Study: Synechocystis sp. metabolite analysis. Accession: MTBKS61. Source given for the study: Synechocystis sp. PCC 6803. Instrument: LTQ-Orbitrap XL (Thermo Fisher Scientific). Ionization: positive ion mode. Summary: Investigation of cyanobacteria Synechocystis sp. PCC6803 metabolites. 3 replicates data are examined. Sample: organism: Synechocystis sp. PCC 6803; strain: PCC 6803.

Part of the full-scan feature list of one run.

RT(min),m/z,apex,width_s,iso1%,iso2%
14.00,410.0343,4.8e4,26,-,-
14.00,470.0134,4.2e4,15,-,-
14.05,258.1311,1.8e5,11,-,-
14.05,448.1859,1.6e5,11,-,-
14.05,230.0702,1.3e5,20,-,-
14.05,175.1077,1.1e5,11,-,-
14.05,470.1678,1.0e5,11,-,-
14.05,261.1080,1.0e5,11,-,-
14.05,832.3966,1.0e5,13,40,-
14.05,859.4035,9.1e4,16,88,-
14.05,226.9514,8.6e4,11,-,-
14.05,164.9300,8.3e4,11,-,-
14.05,257.1623,6.9e4,18,-,-
14.05,262.9068,6.8e4,11,-,-
14.05,210.9355,6.3e4,11,-,-
14.05,256.0927,6.2e4,11,-,-
14.05,1024.4562,5.3e4,18,-,-
14.05,174.0760,4.9e4,11,-,-
14.05,590.1298,4.2e4,18,-,-
14.05,466.0559,4.1e4,13,-,-
14.05,874.4442,3.9e4,13,-,-
14.05,361.1717,3.7e4,15,-,-
14.10,263.0613,2.4e5,11,-,-
14.10,393.1001,2.4e5,16,-,-
14.10,334.0983,1.7e5,11,-,-
14.10,1118.7227,1.6e5,11,-,-
14.10,320.1087,1.6e5,11,-,-
14.10,408.1433,1.1e5,21,-,-
14.10,430.0913,8.1e4,13,-,-
14.10,607.2648,5.9e4,21,-,-
14.10,881.3855,4.2e4,13,-,-
14.14,268.1039,1.6e5,8,-,-
14.14,579.2620,1.5e5,8,-,-
14.14,309.1114,9.2e4,18,-,-
14.14,1619.8233,5.7e4,17,-,-
14.14,308.0910,3.9e4,11,-,-
14.18,174.9380,2.2e5,12,-,-
14.18,350.0723,2.1e5,9,-,-
14.18,326.8866,1.5e5,12,-,-
14.18,242.9253,1.2e5,11,-,-
14.18,840.3816,6.4e4,17,-,-
14.22,192.9100,2.6e5,15,-,-
14.22,973.3638,2.3e5,15,36,-
14.22,410.8479,2.1e5,12,-,-
14.22,246.9170,1.0e5,15,-,-
14.28,768.6308,6.3e4,22,-,-
14.34,397.9027,2.4e5,13,-,-
14.34,415.8747,2.2e5,10,-,-
14.34,331.9134,2.1e5,13,-,-
14.34,307.9334,2.1e5,13,-,-
14.34,620.8675,2.0e5,10,-,-
14.34,397.8606,2.0e5,13,-,-
14.34,247.9522,1.9e5,13,-,-
14.34,536.9063,1.6e5,10,-,-
14.34,570.8522,1.5e5,19,-,-
14.34,736.7767,1.5e5,13,-,-
14.34,554.8784,1.3e5,19,-,-
14.34,291.9595,1.2e5,13,-,-
14.34,848.8719,6.2e4,16,-,-
14.39,892.8671,2.4e5,9,-,-
14.39,637.9541,2.3e5,22,-,-
14.39,914.8494,1.9e5,9,-,-
14.39,470.9171,1.8e5,13,-,-
14.39,675.9101,1.8e5,13,-,-
14.39,452.9448,1.8e5,16,-,-
14.39,840.9355,1.7e5,9,-,-
14.39,860.9192,1.6e5,13,-,-
14.39,582.8698,1.5e5,26,-,-
14.39,566.8960,1.2e5,29,-,-
14.39,898.8756,1.2e5,9,-,-
14.39,1061.9028,1.1e5,9,-,-
14.39,709.8558,1.1e5,13,-,-
14.39,930.8238,1.1e5,13,-,-
14.39,894.8644,1.0e5,9,-,-
14.39,713.9491,9.6e4,26,-,-
14.39,751.9051,8.5e4,26,-,-
14.39,1039.9216,8.1e4,16,-,-
14.39,789.8612,8.1e4,13,-,-
14.39,1082.4614,8.1e4,23,55,-
14.39,639.9522,7.9e4,13,-,-
14.39,862.9173,7.8e4,16,-,-
14.39,512.9661,7.7e4,29,-,-
14.39,1083.8846,7.2e4,16,-,-
14.39,805.8353,6.8e4,22,-,-
14.39,767.8791,6.7e4,22,-,-
14.39,844.9457,6.6e4,19,-,-
14.39,677.9081,6.5e4,16,-,-
14.39,584.8680,6.4e4,26,-,-
14.39,568.8940,5.0e4,26,-,-
14.39,198.8040,4.9e4,16,-,-
14.39,974.8705,4.9e4,19,-,-
14.45,763.0256,2.3e5,19,-,-
14.45,593.9902,2.2e5,16,-,-
14.45,948.0348,1.9e5,19,34,36
14.45,910.0788,1.9e5,19,48,-
14.45,964.0086,1.8e5,16,-,-
14.45,985.9903,1.8e5,19,31,-
14.45,741.0437,1.8e5,16,-,-
14.45,528.9399,1.7e5,29,-,-
14.45,725.0697,1.6e5,16,-,-
